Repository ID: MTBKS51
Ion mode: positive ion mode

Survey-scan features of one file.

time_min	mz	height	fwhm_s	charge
13.45	528.400	5.2e1	8	-
13.45	182.966	8.9e1	4	-
13.45	512.396	4.0e1	5	-
13.45	640.265	3.4e1	7	-
13.46	790.551	3.6e1	5	-
13.48	165.984	3.6e1	19	-
13.49	143.959	5.9e1	8	-
13.49	482.388	5.1e1	14	1
13.50	112.517	4.7e1	39	-
13.52	423.337	3.4e1	5	-
13.54	570.438	5.5e1	7	-
13.54	702.510	5.3e1	13	-
13.54	149.952	3.7e1	14	-
13.55	639.259	6.7e1	22	-
13.58	380.310	3.6e1	3	-
13.61	878.597	3.7e1	9	-
13.62	158.001	4.3e1	8	-
13.64	639.267	6.0e1	5	-
13.64	186.980	5.4e1	4	-
13.64	366.315	4.0e1	24	-
13.65	115.964	4.1e1	8	-
13.66	182.963	8.8e1	15	-
13.66	424.368	5.8e1	5	-
13.66	540.425	4.2e1	12	-
13.66	422.360	3.4e1	13	-
13.67	526.418	5.7e1	13	-
13.67	438.376	5.7e1	5	-
13.68	468.378	4.9e1	5	-
13.68	335.273	3.8e1	5	-
13.69	834.573	5.4e1	5	-
13.69	141.956	3.6e1	8	-
13.70	158.962	5.9e1	15	-
13.70	396.335	4.2e1	5	-
13.70	165.988	3.4e1	15	-
13.71	528.392	5.5e1	14	-
13.71	149.951	3.9e1	4	-
13.71	659.492	3.8e1	13	-
13.72	526.412	6.7e1	14	-
13.73	408.349	4.7e1	5	-
13.73	154.975	4.1e1	4	-
13.74	556.425	3.8e1	18	-
13.75	141.981	6.3e1	6	-
13.75	482.394	5.6e1	8	-
13.76	143.961	7.6e1	28	-
13.76	394.341	3.4e1	16	-
13.77	703.516	4.9e1	10	-
13.78	186.979	6.8e1	7	-
13.78	556.434	5.4e1	7	-
13.78	468.372	4.4e1	9	-
13.78	335.269	3.8e1	3	-
13.79	158.962	4.4e1	9	-
13.81	396.330	5.2e1	8	-
13.81	149.954	4.4e1	11	-
13.82	702.517	9.6e1	6	-
13.82	154.970	4.9e1	5	-
13.82	452.394	4.5e1	5	-
13.83	526.421	7.0e1	6	-
13.83	440.348	5.7e1	12	-
13.83	165.986	4.2e1	17	-
13.83	528.402	5.9e1	20	1
13.83	878.599	4.7e1	10	1
13.84	484.369	6.5e1	12	-
13.84	600.459	4.1e1	5	-
13.84	366.309	4.0e1	6	-
13.86	556.420	4.4e1	8	-
13.86	878.616	3.6e1	7	-
13.86	531.351	3.5e1	4	-
13.87	512.404	4.9e1	5	-
13.87	747.539	4.5e1	13	-
13.89	615.463	5.7e1	7	-
13.89	834.577	5.2e1	5	1
13.89	528.396	6.0e1	13	-
13.89	572.425	4.5e1	25	-
13.90	600.443	3.8e1	8	-
13.90	153.953	3.6e1	8	-
13.91	571.447	3.8e1	6	-
13.91	394.331	3.6e1	4	-
13.92	834.586	5.4e1	20	1
13.93	540.418	4.5e1	6	-
13.93	149.951	3.7e1	3	-
13.94	223.987	7.1e1	54	-
13.94	468.380	5.9e1	12	-
13.94	791.568	3.8e1	16	-
13.94	760.557	3.4e1	12	-
13.94	450.394	4.5e1	5	-
13.95	498.388	4.8e1	21	-
13.95	628.485	4.3e1	5	-
13.96	746.542	9.8e1	3	-
13.96	102.507	3.5e1	30	-
13.97	790.560	8.3e1	30	-
13.97	512.411	5.6e1	7	-
13.98	462.396	3.8e1	9	-
14.00	702.511	1.2e2	22	-
14.00	746.533	9.8e1	25	1
14.00	556.430	3.8e1	5	-
14.00	243.883	4.7e1	12	-
14.00	380.324	4.0e1	11	-
14.00	476.403	3.5e1	4	-
14.01	571.450	5.8e1	5	-
14.01	703.526	5.4e1	10	-
14.01	158.962	4.9e1	5	-
14.01	141.957	3.4e1	7	-
14.02	452.395	8.6e1	10	-
14.02	102.128	3.7e1	35	-
14.04	571.438	5.3e1	3	-
14.04	616.450	4.9e1	9	-
14.04	540.427	3.8e1	3	-
14.05	658.488	1.4e2	40	1
14.05	746.538	8.9e1	13	-
14.05	464.413	4.3e1	9	-
14.05	702.510	1.1e2	19	-
14.07	440.357	7.2e1	4	-
14.07	448.379	4.6e1	14	-
14.07	498.385	4.2e1	4	-
14.07	149.953	3.7e1	16	-
14.08	661.203	7.6e1	5	-
14.08	716.528	3.6e1	8	-
14.08	494.442	3.4e1	4	-
14.09	450.399	5.9e1	8	-
14.09	366.312	4.7e1	10	-
14.09	703.515	4.6e1	12	-
14.09	145.957	4.2e1	21	-
14.10	434.362	3.9e1	9	-
14.10	584.450	3.7e1	5	-
14.11	572.419	4.2e1	4	-
14.11	760.532	3.6e1	3	-
14.11	529.408	3.4e1	12	-
14.11	450.393	5.9e1	6	-
14.11	439.390	4.7e1	6	-
14.11	243.881	4.7e1	13	-
14.11	426.397	4.2e1	7	-
14.11	394.331	3.9e1	3	-
14.11	453.404	3.7e1	6	-
14.12	396.332	5.9e1	22	1
14.12	615.468	5.7e1	15	-
14.12	448.377	4.3e1	12	-
14.13	408.354	5.7e1	17	-
14.14	571.445	5.3e1	6	-
14.14	527.415	4.9e1	7	-
14.14	512.402	4.5e1	9	-
14.15	410.350	7.2e1	30	-
14.15	468.368	4.2e1	4	-
14.16	790.557	5.9e1	27	-
14.16	540.427	4.6e1	3	-
14.16	421.335	3.6e1	4	-
14.16	465.394	5.5e1	11	-
14.16	550.520	3.6e1	6	-
14.17	482.393	9.7e1	29	-
14.17	436.381	5.2e1	38	-
14.17	356.383	4.6e1	10	-
14.18	487.362	3.5e1	6	-
14.19	570.441	1.4e2	45	1
14.19	379.300	3.5e1	9	-
14.20	678.228	4.7e1	3	-
14.21	659.488	4.5e1	17	-
14.21	423.336	3.4e1	5	-
14.22	438.380	1.2e2	27	1
14.22	452.401	1.1e2	11	-
14.22	526.415	1.3e2	29	-
14.22	572.431	5.7e1	10	-
14.22	747.535	4.1e1	13	1
14.22	335.267	3.9e1	4	-
14.22	556.429	3.5e1	4	-
14.23	498.390	5.2e1	7	-
14.23	284.908	4.5e1	6	-
14.24	484.375	8.4e1	23	-
14.24	496.416	6.6e1	5	-
14.24	584.460	3.9e1	14	-
14.24	812.487	3.4e1	16	-
14.24	241.882	3.3e1	7	-
14.25	661.204	1.1e2	10	1
14.25	223.985	7.7e1	10	-
14.25	450.399	7.0e1	5	-
14.25	243.886	5.9e1	7	-
14.25	678.240	5.0e1	3	-
14.25	462.398	4.9e1	9	-
14.25	453.404	4.8e1	12	-
14.25	483.391	4.1e1	2	-
14.25	427.388	3.9e1	6	-
14.25	564.526	3.9e1	8	-
14.26	184.985	1.4e2	61	-
14.27	366.316	4.4e1	8	-
14.27	487.351	4.3e1	4	-
14.27	556.424	4.0e1	6	-
14.27	494.447	3.6e1	7	-
14.28	476.408	5.9e1	17	-
14.28	527.419	5.5e1	3	-
14.28	540.428	4.5e1	8	-
14.28	502.414	3.4e1	5	-
14.29	356.379	3.9e1	12	-
14.29	760.541	3.6e1	22	-
14.30	440.341	6.1e1	8	-
14.30	440.413	5.4e1	8	-
14.30	462.390	5.3e1	6	-
14.30	454.429	4.3e1	5	-
14.30	335.273	4.2e1	9	-
14.30	158.963	3.9e1	25	-
14.31	452.397	1.2e2	6	-
14.31	548.495	3.7e1	3	-
14.32	186.978	8.6e1	25	-
14.32	443.332	3.9e1	7	-
14.32	586.458	3.5e1	4	-
14.32	522.480	3.4e1	6	-
14.33	488.403	4.8e1	7	-
14.33	467.427	4.2e1	7	-
14.33	377.316	4.1e1	20	-
14.33	421.336	3.9e1	5	-
14.34	482.399	1.1e2	12	-
14.34	702.514	7.7e1	4	1
14.34	394.342	4.2e1	5	-
14.34	584.456	4.1e1	3	-
14.35	465.401	6.0e1	10	-
14.35	494.458	5.4e1	3	-
14.35	443.320	4.8e1	11	-
14.35	149.953	3.6e1	15	-
14.36	464.409	7.8e1	19	-
14.36	498.390	4.5e1	6	-
14.36	145.956	3.5e1	8	-
14.37	424.373	8.9e1	13	-
14.38	526.419	1.2e2	20	-
14.38	520.468	4.4e1	4	-
14.38	540.422	4.2e1	3	-
14.38	542.425	4.2e1	7	-
14.38	421.347	4.1e1	12	-
14.38	468.366	4.0e1	11	-
14.38	564.525	3.7e1	5	1
14.39	616.436	4.3e1	4	-
14.39	394.343	4.1e1	3	-
14.39	442.425	4.0e1	10	-
14.39	628.469	3.4e1	3	-
14.40	572.437	6.9e1	4	-
14.40	615.473	5.2e1	10	-
14.40	436.382	5.1e1	11	-
14.40	584.464	4.9e1	5	-
14.40	412.376	3.6e1	3	-
14.40	425.371	3.5e1	6	-
14.41	658.491	1.0e2	35	-
14.41	490.426	7.5e1	12	-
14.41	479.423	4.4e1	6	-
14.41	451.394	3.4e1	4	-
14.42	474.391	4.4e1	3	-
14.42	516.431	3.6e1	3	-
14.43	746.536	7.0e1	12	-
14.43	604.564	3.4e1	5	-
14.44	655.246	6.3e1	6	-
14.44	468.440	5.8e1	3	-
14.44	564.537	4.6e1	6	-
14.44	592.570	4.0e1	5	-
14.44	483.399	3.5e1	4	-
14.44	335.270	6.0e1	31	-
14.44	506.452	5.1e1	15	-
14.44	510.484	4.6e1	4	-
14.44	534.488	3.7e1	19	-
14.44	532.471	3.6e1	5	-
14.45	498.396	4.9e1	3	-
14.45	479.431	3.4e1	4	-
14.46	492.438	7.2e1	13	-
14.46	512.400	5.8e1	14	-
14.47	490.431	5.8e1	3	-
14.47	421.342	3.6e1	6	-
14.48	410.346	8.1e1	19	-
14.48	480.441	6.6e1	12	-
14.48	436.381	5.2e1	6	-
14.49	453.400	7.0e1	11	-
14.49	498.387	5.3e1	6	-
14.49	536.507	4.4e1	7	-
14.49	474.398	3.7e1	23	-
14.49	532.458	3.7e1	4	-
14.49	438.386	1.2e2	29	-
14.49	424.376	7.1e1	5	-
14.49	284.905	4.4e1	17	-
14.49	425.370	3.7e1	4	-
14.50	141.977	8.5e1	4	-
14.50	492.444	7.8e1	3	-
14.50	572.444	5.7e1	6	-
14.50	366.313	5.6e1	9	-
14.50	536.489	4.8e1	4	-
14.50	616.450	4.1e1	6	-
14.50	548.503	3.8e1	9	-
14.51	440.349	7.2e1	5	-
14.51	408.357	5.8e1	5	-
14.51	467.418	5.4e1	12	-
14.52	448.384	4.3e1	11	-
14.52	144.983	3.9e1	24	-
14.52	505.434	3.6e1	9	-
14.53	468.439	6.3e1	4	-
14.53	462.394	5.2e1	15	-
14.53	518.455	4.7e1	9	-
14.53	538.521	4.7e1	4	-
14.53	604.560	3.4e1	6	-
14.54	655.256	6.2e1	4	-
14.54	451.392	3.7e1	5	-
14.54	165.986	3.5e1	6	-
14.54	140.996	7.4e1	55	-
14.54	530.448	4.3e1	5	-
14.54	521.461	3.4e1	5	-
14.55	440.418	7.1e1	6	-
14.55	584.456	5.1e1	7	-
14.55	491.425	5.0e1	12	-
14.55	488.404	4.9e1	3	-
14.55	495.461	3.5e1	4	-
14.56	566.550	5.1e1	7	1
14.56	529.421	4.6e1	8	-
14.56	483.454	3.6e1	4	-
14.58	542.424	5.9e1	6	-
14.58	571.452	4.6e1	11	-
14.58	448.377	4.6e1	17	-
14.59	436.374	5.6e1	4	-
14.59	477.411	3.6e1	3	-
14.59	421.342	3.4e1	3	-
14.60	145.955	3.7e1	11	-
14.60	367.178	3.5e1	7	-
14.60	434.362	3.3e1	7	-
14.60	614.470	1.0e2	8	-
14.60	422.361	4.9e1	14	-
14.60	455.428	4.8e1	6	-
14.60	530.460	4.4e1	4	-
14.61	506.448	7.1e1	4	-
14.61	576.525	5.5e1	8	-
14.61	496.399	4.7e1	9	-
14.61	443.328	4.2e1	4	-
14.61	638.272	3.8e1	5	-
14.61	560.504	3.7e1	5	-
14.61	703.513	3.4e1	13	-
14.62	396.332	6.4e1	14	-
14.62	465.396	6.1e1	8	-
14.62	426.393	6.1e1	18	-
14.62	380.317	4.5e1	4	1
14.62	514.428	4.0e1	15	-
14.62	142.992	3.5e1	35	-
14.63	424.366	9.2e1	14	-
14.63	476.411	7.4e1	23	-
14.63	141.984	6.9e1	7	-
14.63	580.551	5.4e1	3	-
14.63	469.441	4.3e1	3	-
14.63	379.296	4.0e1	10	-
14.63	507.451	3.8e1	9	-
14.64	436.379	5.4e1	20	-
14.64	574.508	4.5e1	8	1
14.65	550.512	6.7e1	9	-
14.65	556.447	5.1e1	4	-
14.65	529.412	5.0e1	3	-
14.65	394.338	3.9e1	16	-
14.65	442.430	5.8e1	5	-
14.65	448.382	4.5e1	6	-
14.66	484.374	1.0e2	13	-
14.66	606.563	4.9e1	9	-
14.66	672.515	4.5e1	4	-
14.67	468.434	1.0e2	6	-
14.67	482.396	9.4e1	3	-
14.67	450.398	9.0e1	27	-
14.67	498.387	6.4e1	9	-
14.67	454.355	6.0e1	4	-
14.67	554.434	4.5e1	5	-
14.67	463.395	4.2e1	21	-
14.67	606.576	4.2e1	8	-
14.67	790.560	4.0e1	6	-
14.67	544.467	3.5e1	6	-
14.68	410.341	8.3e1	6	-
14.68	538.510	6.5e1	4	-
14.68	488.404	5.9e1	10	-
14.68	639.264	4.1e1	13	-
14.68	443.326	3.6e1	3	-
14.68	241.881	3.4e1	9	-
14.69	484.372	9.4e1	3	-
14.69	572.439	7.4e1	6	-
14.69	576.533	5.5e1	6	-
14.69	560.495	4.4e1	10	-
14.70	570.445	1.2e2	16	-
14.70	223.987	9.6e1	29	-
14.70	284.909	5.8e1	14	-
14.70	540.433	5.7e1	15	-
14.70	426.394	5.6e1	10	-
14.70	102.128	5.1e1	52	-
14.70	439.389	4.4e1	9	-
14.70	142.994	4.1e1	4	-
14.70	505.436	4.1e1	9	-
14.71	520.467	9.3e1	7	-
14.71	637.281	8.8e1	11	-
14.71	440.351	8.1e1	3	-
14.71	476.414	7.9e1	5	-
14.71	453.409	7.3e1	15	-
14.71	243.883	7.1e1	16	-
14.71	366.314	6.2e1	7	-
14.71	536.498	6.0e1	11	-
14.71	516.439	6.0e1	3	-
14.71	465.402	5.8e1	3	-
14.71	562.507	5.6e1	4	-
14.71	491.421	5.6e1	7	-
14.71	479.434	5.4e1	7	-
14.71	574.514	4.7e1	4	-
14.71	500.408	4.2e1	9	-
14.71	616.438	3.9e1	6	-
14.71	498.485	3.7e1	3	-
14.71	504.439	9.0e1	15	1
14.71	256.260	7.7e1	18	-
14.71	141.983	7.3e1	7	-
14.71	467.430	6.1e1	2	-
14.71	426.403	5.7e1	7	-
14.71	618.574	5.0e1	9	-
